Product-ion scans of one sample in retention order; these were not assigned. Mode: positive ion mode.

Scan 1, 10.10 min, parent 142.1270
41.037(20);
42.036(80);
43.004(20);
44.050(100);
46.910(40);
52.076(20);
55.059(40);
57.051(40);
70.070(20);
72.082(20);
75.970(20);
78.003(20);
80.037(20);
81.075(20);
83.015(20);
90.040(20);
95.062(20);
96.049(20);
96.921(20);
103.059(17);
105.099(17);
106.862(17);
107.908(20);
111.115(17);
111.892(17);
125.024(20);
127.031(20);
132.990(20)

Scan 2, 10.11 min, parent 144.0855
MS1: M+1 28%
41.041(22);
43.018(22);
44.034(11);
45.930(11);
46.065(22);
56.049(11);
60.065(11);
70.068(11);
74.048(11);
77.040(22);
77.907(11);
78.112(11);
82.879(11);
84.053(22);
87.991(11);
89.875(11);
89.991(11);
90.937(11);
91.054(22);
96.925(11);
97.041(11);
101.110(11);
103.067(11);
113.030(22);
115.065(22);
122.997(11);
126.090(11);
144.084(100)

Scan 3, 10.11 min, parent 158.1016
41.040(29);
42.037(19);
43.024(10);
44.049(19);
46.029(39);
54.019(10);
55.961(10);
57.071(77);
57.932(10);
58.078(10);
60.042(19);
67.068(10);
69.073(10);
70.068(29);
72.084(19);
82.078(10);
83.061(10);
84.084(19);
85.058(10);
88.030(10);
91.059(19);
94.966(10);
99.058(19);
102.096(39);
113.069(19);
130.070(19);
143.078(39);
158.104(100)

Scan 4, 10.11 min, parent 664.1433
136.063(47);
232.090(59);
235.127(6);
237.008(6);
239.788(6);
240.197(6);
240.779(6);
250.105(24);
261.157(6);
261.743(6);
261.955(6);
264.113(6);
348.075(12);
362.239(6);
363.982(6);
364.098(6);
378.195(12);
411.403(12);
428.053(100);
436.914(12);
495.276(18);
496.290(18);
524.079(53);
542.083(47);
551.350(18);
552.363(30);
607.416(24);
608.414(59)

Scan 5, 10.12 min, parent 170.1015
41.040(2);
42.034(3);
43.019(2);
44.051(6);
55.054(2);
56.051(2);
57.072(3);
65.039(6);
66.047(2);
67.056(2);
68.053(3);
69.071(2);
72.080(5);
77.040(2);
79.057(3);
82.067(2);
83.062(16);
84.082(2);
92.053(43);
93.060(100);
96.047(6);
97.054(3);
109.081(4);
124.091(15);
152.066(3);
153.074(3);
155.091(5);
170.099(30)

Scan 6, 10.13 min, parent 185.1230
41.041(50);
42.005(50);
43.022(100);
57.030(50);
67.053(50);
69.064(50);
70.030(50);
72.074(50);
79.934(50);
81.048(50);
83.048(50);
84.086(50);
86.084(50);
87.102(100);
88.921(50);
96.053(50);
98.986(100);
105.069(50);
107.091(50);
109.064(50);
111.067(50);
112.058(50);
117.061(50);
125.005(50);
126.008(50);
129.044(50);
130.066(50);
168.060(100)

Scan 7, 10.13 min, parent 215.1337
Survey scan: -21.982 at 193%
43.018(100);
48.041(100);
55.057(100);
56.040(100);
58.070(100);
59.936(100);
63.951(100);
67.983(100);
70.095(100);
72.030(100);
74.022(100);
77.011(100);
79.932(100);
81.079(100);
90.117(100);
95.092(100);
96.091(100);
98.064(100);
100.010(100);
110.845(100);
114.067(100);
114.862(100);
119.084(100);
124.025(100);
125.049(100);
129.948(100);
135.053(100);
138.151(100)

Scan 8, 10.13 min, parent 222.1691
41.022(8);
43.019(8);
47.953(8);
57.034(8);
58.925(8);
67.055(8);
70.944(8);
72.075(8);
78.987(15);
80.049(8);
81.091(8);
87.046(100);
90.938(8);
95.051(15);
98.978(8);
101.060(8);
102.872(8);
108.998(8);
110.079(8);
122.101(8);
128.862(8);
129.164(8);
131.089(8);
138.970(8);
147.092(8);
149.029(8);
179.112(23);
207.143(76)

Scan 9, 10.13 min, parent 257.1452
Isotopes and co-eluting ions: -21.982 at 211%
68.051(100);
99.042(100);
109.064(50);
109.897(50);
113.139(50);
115.080(50);
115.970(50);
116.874(50);
121.086(50);
121.839(50);
123.127(50);
123.875(50);
126.052(50);
127.048(50);
127.947(50);
128.880(50);
129.068(50);
132.113(50);
133.889(50);
134.091(50);
136.045(50);
142.135(50);
145.091(50);
148.072(50);
183.084(100);
196.970(100);
211.070(100);
222.124(100)

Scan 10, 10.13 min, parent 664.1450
113.858(11);
136.066(69);
161.197(11);
185.088(11);
192.237(5);
202.062(11);
231.044(5);
232.088(31);
232.201(5);
234.987(5);
240.877(5);
244.239(5);
245.772(5);
335.076(11);
348.086(21);
373.033(11);
411.882(11);
428.053(93);
495.298(21);
496.299(11);
524.079(85);
542.090(21);
551.353(16);
552.357(30);
562.907(11);
597.149(11);
607.423(11);
608.421(100)

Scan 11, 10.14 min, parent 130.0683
41.038(9);
42.036(3);
43.024(3);
44.052(3);
45.910(1);
51.023(3);
53.043(1);
56.051(13);
57.073(3);
68.932(1);
69.065(1);
70.067(6);
70.919(1);
71.066(3);
72.081(3);
77.041(20);
78.883(1);
80.067(1);
84.046(15);
85.050(1);
86.041(1);
89.032(1);
91.937(1);
102.052(3);
103.059(28);
105.048(3);
128.055(6);
130.070(100)

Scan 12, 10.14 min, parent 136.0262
40.020(2);
51.023(2);
65.040(26);
67.030(6);
68.980(3);
77.039(14);
80.052(2);
82.041(3);
91.055(13);
92.028(16);
93.061(3);
94.040(11);
109.013(58);
118.068(2);
119.040(88);
121.094(2);
136.026(100)

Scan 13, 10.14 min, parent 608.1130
117.096(22);
119.037(22);
126.059(22);
133.092(22);
136.028(22);
138.057(56);
144.070(34);
157.800(22);
168.072(22);
186.081(44);
200.847(12);
204.098(100);
209.240(12);
212.194(12);
215.942(12);
275.855(22);
309.303(22);
318.759(22);
323.051(12);
340.923(22);
375.167(22);
514.086(22);
525.914(22);
535.901(22);
557.425(22);
562.924(34);
563.901(34);
571.838(22)

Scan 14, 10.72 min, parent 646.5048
45.055(64);
59.051(100);
69.900(64);
78.958(64);
102.068(64);
117.093(100);
136.068(64);
137.132(64);
143.075(64);
163.937(64);
166.138(64);
175.140(64);
177.117(64);
178.793(64);
192.797(64);
206.093(64);
228.760(64);
233.175(64);
239.842(64);
240.084(64);
254.864(64);
270.712(64);
318.742(100);
321.142(64);
344.777(64);
346.266(64);
550.935(100);
637.577(100)

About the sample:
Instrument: ABI Sciex 6600 TripleTOF
Study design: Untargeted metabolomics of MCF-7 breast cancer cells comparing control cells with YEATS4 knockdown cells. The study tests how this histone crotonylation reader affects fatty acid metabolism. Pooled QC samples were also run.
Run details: run type: pooled QC; sample source: MCF-7 cell; material: Breast cancer cells; chromatography: Reversed phase; ACQUITY UPLC BEH Amide (100 x 2.1mm,1.7um); treatment: quality control
Dataset: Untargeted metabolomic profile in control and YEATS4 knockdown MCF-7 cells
